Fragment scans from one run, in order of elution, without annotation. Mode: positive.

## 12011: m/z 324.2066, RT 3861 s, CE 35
strong (>30%): 268.135
weak (<5%): 212.111

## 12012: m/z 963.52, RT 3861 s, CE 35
strong (>30%): 934.045 900.446 919.551
medium (5-30%): 795.701 918.441 489.798 894.686 938.922 890.885 935.699 625.411
weak (<5%): 860.992 742.112 517.966 922.890 898.899 863.133 441.479

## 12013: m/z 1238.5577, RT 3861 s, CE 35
strong (>30%): 931.359 588.578 1221.000 624.368 597.454 879.953 1220.189 1036.092 1190.385
medium (5-30%): 606.419 1215.594 579.445 1132.680 370.836

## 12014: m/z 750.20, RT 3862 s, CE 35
strong (>30%): 406.045 506.573 719.909 689.324 721.936 325.361 709.560
medium (5-30%): 625.899 712.305 688.275 661.538 553.942 713.969 424.392 732.629

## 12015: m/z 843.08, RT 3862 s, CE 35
strong (>30%): 639.633 728.060 834.147 825.821 835.261 322.240 480.449 784.938
medium (5-30%): 806.211 690.409 610.034 648.130 711.535 578.265 694.540

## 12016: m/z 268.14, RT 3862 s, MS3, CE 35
strong (>30%): 212.054
medium (5-30%): 252.246

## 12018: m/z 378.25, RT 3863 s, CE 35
strong (>30%): 361.020 360.263 342.924 193.130
medium (5-30%): 328.914 167.133 112.960 288.947 359.365 293.236 346.999 297.058 368.695 336.728 225.051 163.081 155.138 150.997

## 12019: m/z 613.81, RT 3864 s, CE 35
strong (>30%): 595.269 354.985 291.802 604.508
medium (5-30%): 567.302 413.140 395.266 455.362 295.308 577.219 596.791 557.463 399.446 575.115 593.122 274.169 499.347 357.198

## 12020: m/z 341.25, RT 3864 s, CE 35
strong (>30%): 323.270
weak (<5%): 277.243 247.258 267.228 160.947 231.215 235.091 163.189 135.137 149.140 299.071

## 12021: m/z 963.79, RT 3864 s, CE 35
strong (>30%): 933.794 900.502 905.714 917.727 919.716
medium (5-30%): 489.270 862.594 927.078 922.741 822.250 742.523 934.628 899.287 865.684 828.622 731.105 935.862 632.881

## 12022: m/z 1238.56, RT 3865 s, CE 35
strong (>30%): 624.695 913.396 1194.246 426.452 493.706 1211.366 903.092 777.412 615.434
medium (5-30%): 1192.539 597.213 931.614

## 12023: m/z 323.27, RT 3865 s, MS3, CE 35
strong (>30%): 305.355 247.335 287.229
medium (5-30%): 168.952 253.471 133.084 245.273 183.155 229.296 94.941 170.927 219.366 295.365 291.345 148.810 125.101 192.890 115.074

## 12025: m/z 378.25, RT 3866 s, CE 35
strong (>30%): 361.186 360.134 329.165 357.711
medium (5-30%): 343.122 317.963 288.798 196.975 202.898 341.385 260.294 150.914 225.107 192.957 145.182 139.165 240.904 245.068

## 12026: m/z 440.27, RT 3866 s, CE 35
strong (>30%): 422.192 423.271 421.376 390.867 404.800 365.741
medium (5-30%): 397.465 405.452 144.831 320.957 424.454 173.182 280.902 158.924 338.917 316.907 249.289 377.310

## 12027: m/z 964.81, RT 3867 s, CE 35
strong (>30%): 920.194 934.868 914.791 911.434 899.576
medium (5-30%): 922.788 742.682 958.714 901.199 548.548 673.524 732.963 847.385 392.255 902.465 683.474 707.929 489.876

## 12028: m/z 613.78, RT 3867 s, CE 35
strong (>30%): 577.889 583.084 220.248 568.347 594.810 231.926 424.778 500.456 394.232
medium (5-30%): 245.202 274.234 595.689 453.078 499.697 307.179 579.258 539.430 275.047

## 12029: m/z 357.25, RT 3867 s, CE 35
strong (>30%): 339.236
medium (5-30%): 321.219
weak (<5%): 315.780

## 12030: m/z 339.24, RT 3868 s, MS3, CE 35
strong (>30%): 321.237
medium (5-30%): 303.199 203.155 264.996 201.130 321.983
weak (<5%): 245.164 226.945 120.868 105.033 109.073 241.236 259.269 140.860 159.007 163.041 217.079 293.383

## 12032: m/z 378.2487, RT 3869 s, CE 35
strong (>30%): 361.137 360.014 275.995 185.115
medium (5-30%): 342.150 192.850 231.156 202.953 225.167 320.082 127.026 175.149 263.200 251.261 293.368 205.184 143.138 304.218

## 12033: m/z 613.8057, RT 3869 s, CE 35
strong (>30%): 595.391 596.409
medium (5-30%): 568.075 472.796 365.183 274.085 475.264 482.383 584.263 486.234 445.213 560.208 542.409 559.088 579.653 469.234 423.007
weak (<5%): 549.444

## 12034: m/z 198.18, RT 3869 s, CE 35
strong (>30%): 96.993 82.904 121.031 107.040 114.047 180.126 80.940 110.917 95.094
medium (5-30%): 69.001 100.097 78.938 125.076 87.978 180.918 71.919 92.890 163.062

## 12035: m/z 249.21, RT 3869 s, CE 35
strong (>30%): 172.972 114.843
medium (5-30%): 231.027 116.930 193.124
weak (<5%): 175.218 101.010 207.232 190.881 158.914 221.243

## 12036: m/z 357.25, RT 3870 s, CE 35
strong (>30%): 339.288
weak (<5%): 227.198 263.095

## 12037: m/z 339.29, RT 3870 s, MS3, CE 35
strong (>30%): 321.281
medium (5-30%): 245.397
weak (<5%): 203.301 267.235 213.009 303.458 227.284 275.014 163.193 297.441 208.986 147.134 149.125 194.931

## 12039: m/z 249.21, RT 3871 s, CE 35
strong (>30%): 172.975
medium (5-30%): 231.079 174.944
weak (<5%): 190.978 213.061 203.092 149.135

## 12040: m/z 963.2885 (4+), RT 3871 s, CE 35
strong (>30%): 1999.458
medium (5-30%): 1988.141 1036.832 1969.431 1137.354 919.323 1995.800 1963.384
weak (<5%): 1955.802 1989.253 1207.409 1946.162 934.331 900.738 1979.084 1195.368 797.317 1964.455

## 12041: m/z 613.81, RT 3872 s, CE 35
strong (>30%): 595.270 382.680 524.278 577.476 517.367 590.533 483.162 309.057 377.113
medium (5-30%): 551.929 275.305 525.387 313.383 585.033 384.114 554.422 553.772 515.062

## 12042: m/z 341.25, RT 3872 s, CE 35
strong (>30%): 323.232
medium (5-30%): 281.311
weak (<5%): 305.163 231.043 211.054 120.924 297.291 223.052 299.369 245.040

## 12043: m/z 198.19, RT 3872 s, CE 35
strong (>30%): 96.896 82.880 179.962 120.960
medium (5-30%): 111.127 99.906 151.994 95.033 92.930 85.899 114.023 125.013 142.176 134.974 170.098 68.894 123.924 189.141

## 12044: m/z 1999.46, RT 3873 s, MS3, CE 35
strong (>30%): 1988.442
medium (5-30%): 1856.444 1981.332 1995.389 1833.466 1990.824 1863.740 1986.303 1970.944 1966.197 1975.802 1804.087 1997.893 1950.575 1952.356 1984.563 1883.225 1992.894

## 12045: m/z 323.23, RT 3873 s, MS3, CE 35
strong (>30%): 197.293 245.205 305.266 282.239 235.100
medium (5-30%): 183.181 158.982 208.970 240.880 207.221 247.150

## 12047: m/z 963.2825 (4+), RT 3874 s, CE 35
strong (>30%): 1998.995 1949.409 933.987 1207.238 1137.288 1933.625 1954.856 900.180
medium (5-30%): 1938.828 1973.990 1974.929 1859.747 1124.478 1036.872 1994.738 1942.035 1967.414 1055.755

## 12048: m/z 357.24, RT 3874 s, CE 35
strong (>30%): 339.303
medium (5-30%): 321.296 338.665
weak (<5%): 303.301 245.248 345.724 293.289

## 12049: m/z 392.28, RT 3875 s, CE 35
strong (>30%): 148.986 374.304 375.338 280.125
medium (5-30%): 279.254 227.051 166.849 121.063 356.684 150.083 261.204 167.944 211.156 343.266 312.135 307.142 178.849 329.254

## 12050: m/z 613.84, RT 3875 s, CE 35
strong (>30%): 584.931 595.267 549.692 295.260 604.821 485.408 488.988 567.468 397.274 511.260 369.434
medium (5-30%): 560.579 596.546 396.296 597.611 316.084 512.951 399.235

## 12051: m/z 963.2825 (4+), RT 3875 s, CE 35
strong (>30%): 1988.581 1947.588 1993.086 1207.407 1137.345 1984.009 1926.510 1889.864 934.170
medium (5-30%): 1907.943 1037.075 1913.640 1941.924 1967.173 1195.777 1996.893 1998.293 919.527

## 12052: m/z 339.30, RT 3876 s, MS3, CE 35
strong (>30%): 321.237
medium (5-30%): 303.268
weak (<5%): 245.370 159.008 152.851 226.982 145.192 243.184 189.048 213.250 193.311

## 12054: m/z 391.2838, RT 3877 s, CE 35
strong (>30%): 148.987 343.135 149.927 280.229
medium (5-30%): 261.959 356.802 375.300 260.311 179.233 193.007 167.134 185.071 307.245 318.225 137.032 160.942 157.092 123.134

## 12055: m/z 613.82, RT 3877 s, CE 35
strong (>30%): 595.073 411.277 596.469 365.181 570.321 597.355 561.281 505.133 226.911 326.896 560.605 515.253
medium (5-30%): 590.872 462.203 523.916 474.538 369.111 455.150

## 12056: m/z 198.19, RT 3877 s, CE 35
strong (>30%): 97.032 180.083 106.994 83.002 121.079 80.925 128.000 110.896 95.028 125.078
medium (5-30%): 139.143 113.992 156.038 68.912 93.096 99.984 85.989 78.969

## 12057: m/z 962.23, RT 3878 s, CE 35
strong (>30%): 889.322 945.352 903.095 776.429 783.716 616.389 939.697 916.346
medium (5-30%): 587.739 589.631

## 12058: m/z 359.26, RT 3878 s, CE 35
strong (>30%): 341.201
medium (5-30%): 251.237 341.982
weak (<5%): 255.049 305.266 331.240 214.911 265.203 315.820 227.284

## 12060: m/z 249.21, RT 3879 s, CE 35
strong (>30%): 172.972
medium (5-30%): 230.973 114.868 174.828 117.002 203.047
weak (<5%): 219.050 178.996 221.166

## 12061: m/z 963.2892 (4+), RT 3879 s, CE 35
strong (>30%): 1982.570 1036.979 1988.928 1792.716
medium (5-30%): 1207.308 1913.501 1992.433 900.642 1137.111 1895.541 1990.752 1998.606 1022.815 1919.114 934.000 906.019 1940.444 1152.795

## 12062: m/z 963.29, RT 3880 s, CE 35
strong (>30%): 900.184 933.955 876.961 836.129
medium (5-30%): 846.121 936.972 867.321 939.008 948.507 781.559 942.142 743.841 825.780 898.479 444.388 939.978 730.874
weak (<5%): 938.047

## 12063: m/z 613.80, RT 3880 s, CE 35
strong (>30%): 580.033 577.486 596.364 515.492 551.131 522.137 590.300
medium (5-30%): 569.833 345.272 267.136 490.252 521.330 516.968 451.374 439.226 320.965 422.975 311.115

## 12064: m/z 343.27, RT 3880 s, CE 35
strong (>30%): 325.267
weak (<5%): 311.219

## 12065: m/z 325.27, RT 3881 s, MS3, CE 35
strong (>30%): 307.251 247.281
medium (5-30%): 156.957 297.273 169.133 173.226 249.252 185.191 136.738 110.814 159.205 115.067 95.437 253.362
weak (<5%): 135.329 142.952 211.045 289.478

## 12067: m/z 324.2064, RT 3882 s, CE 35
strong (>30%): 268.226
weak (<5%): 212.176

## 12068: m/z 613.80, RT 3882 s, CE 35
strong (>30%): 532.799 595.440 466.237 420.664
medium (5-30%): 553.414 337.012 381.037 567.002 331.127 481.414 423.023 441.284 253.004 408.835 354.960

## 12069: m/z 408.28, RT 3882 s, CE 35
strong (>30%): 391.158 390.298
medium (5-30%): 341.255 316.241 179.078 359.092 231.100 152.909 295.242 399.076 372.783 133.017 352.062 397.137 367.180 355.194 182.954 285.239

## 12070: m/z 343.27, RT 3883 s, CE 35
strong (>30%): 325.331
medium (5-30%): 306.991
weak (<5%): 269.022 297.317

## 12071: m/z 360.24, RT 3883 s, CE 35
strong (>30%): 342.243 343.080 311.345
medium (5-30%): 265.230 289.114 329.167 325.258 285.078 147.100 229.118 225.234 293.333 252.228 196.874 199.165 237.171 297.082 195.080

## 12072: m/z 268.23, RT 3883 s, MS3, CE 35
strong (>30%): 212.151
medium (5-30%): 252.132

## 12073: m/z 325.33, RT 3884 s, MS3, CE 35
strong (>30%): 307.270 247.242
medium (5-30%): 265.478 141.141 263.194 155.187 255.175 159.222 211.302 170.083 197.390 239.376 150.279 129.178 208.977 95.053 244.863 289.165

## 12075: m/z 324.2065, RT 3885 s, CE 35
strong (>30%): 268.164
weak (<5%): 212.119

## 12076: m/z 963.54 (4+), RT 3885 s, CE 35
strong (>30%): 1991.109 1990.318 1973.661 1207.412 1945.689 1965.599 900.437 919.476
medium (5-30%): 933.903 1910.260 1086.401 891.286 1137.275 1959.194 1981.421 1926.285 906.148 1037.255

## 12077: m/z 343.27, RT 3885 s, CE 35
strong (>30%): 325.391
medium (5-30%): 324.749
weak (<5%): 247.234 307.238 302.002 255.119

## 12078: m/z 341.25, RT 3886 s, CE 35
strong (>30%): 323.301
medium (5-30%): 305.096
weak (<5%): 231.217 211.022 298.987 229.077 135.103 295.098

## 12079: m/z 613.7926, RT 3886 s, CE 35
strong (>30%): 546.858 366.826 595.466 596.186 455.005
medium (5-30%): 585.620 561.719 359.261 549.616 537.216 541.438 320.336 479.031 497.446 550.624 523.011 351.193 485.272

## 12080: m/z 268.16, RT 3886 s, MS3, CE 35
strong (>30%): 212.047
weak (<5%): 252.135

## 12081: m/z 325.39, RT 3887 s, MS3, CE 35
strong (>30%): 307.455
medium (5-30%): 247.344 163.008 257.117 241.111 297.255 298.333 276.891 128.863 268.006 185.219 151.125 183.217 289.257 143.160 279.128 155.111 109.184

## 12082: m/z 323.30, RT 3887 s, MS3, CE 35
strong (>30%): 305.263
medium (5-30%): 245.180 247.448 168.845 183.199 218.986 143.062 107.143 162.842 280.935 196.980 295.404 241.052 225.202 166.921 287.126 209.165 296.303

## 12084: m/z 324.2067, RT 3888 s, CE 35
strong (>30%): 268.173
weak (<5%): 212.045

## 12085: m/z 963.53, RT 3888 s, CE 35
strong (>30%): 900.507 934.027 864.725 898.649
medium (5-30%): 875.640 389.074 827.161 654.640 903.383

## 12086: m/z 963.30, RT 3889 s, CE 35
strong (>30%): 919.860 933.975 899.954 943.065
medium (5-30%): 906.284 916.881 888.492 878.981 742.470 489.560 578.105 952.204 630.820 757.743 852.537 898.262 921.414 883.316

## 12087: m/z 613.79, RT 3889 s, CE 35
strong (>30%): 578.483 595.335 569.412 596.147 483.675 537.321 432.031 379.398
medium (5-30%): 510.209 451.111 577.187 421.177 507.576 369.074 596.979 382.370 552.756 505.147

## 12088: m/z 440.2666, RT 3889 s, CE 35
strong (>30%): 421.717 423.206
medium (5-30%): 399.219 353.827 365.731 422.483 405.489 376.981 394.458 391.193 200.780 409.390 354.690 387.108 217.087 183.026 347.320
weak (<5%): 395.974

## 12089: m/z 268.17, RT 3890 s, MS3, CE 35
strong (>30%): 212.130
medium (5-30%): 252.162

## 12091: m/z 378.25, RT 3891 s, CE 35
strong (>30%): 360.165 361.219 342.846 289.104
medium (5-30%): 145.024 195.107 297.315 208.988 291.165 269.110 141.014 151.000 156.883 347.098 294.721 131.125 179.027 183.237

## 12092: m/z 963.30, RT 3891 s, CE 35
strong (>30%): 934.171 929.588 863.111
medium (5-30%): 808.234 854.034 919.157 904.669

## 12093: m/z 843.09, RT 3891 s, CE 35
strong (>30%): 634.050 551.996 807.488 759.967 663.318 438.062
medium (5-30%): 738.637 626.028 824.383

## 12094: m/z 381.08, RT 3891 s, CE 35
strong (>30%): 363.150
medium (5-30%): 321.331 339.955 277.285 335.235 317.177 345.055 319.147 267.054 281.303
weak (<5%): 338.733 188.782 125.103 292.935 324.270 225.844 332.257 253.290

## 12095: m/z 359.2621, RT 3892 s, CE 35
strong (>30%): 342.287 343.149 265.265 311.193 341.388 289.227
medium (5-30%): 283.016 329.014 149.051 235.270 275.319 191.051 297.179 165.164 253.069 284.916 331.157 196.828

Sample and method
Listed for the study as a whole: food metagenome, blank sample
Mass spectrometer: LTQ-FT (Thermo Fisher Scientific)
This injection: food: Yogurt; organism: food metagenome
Study: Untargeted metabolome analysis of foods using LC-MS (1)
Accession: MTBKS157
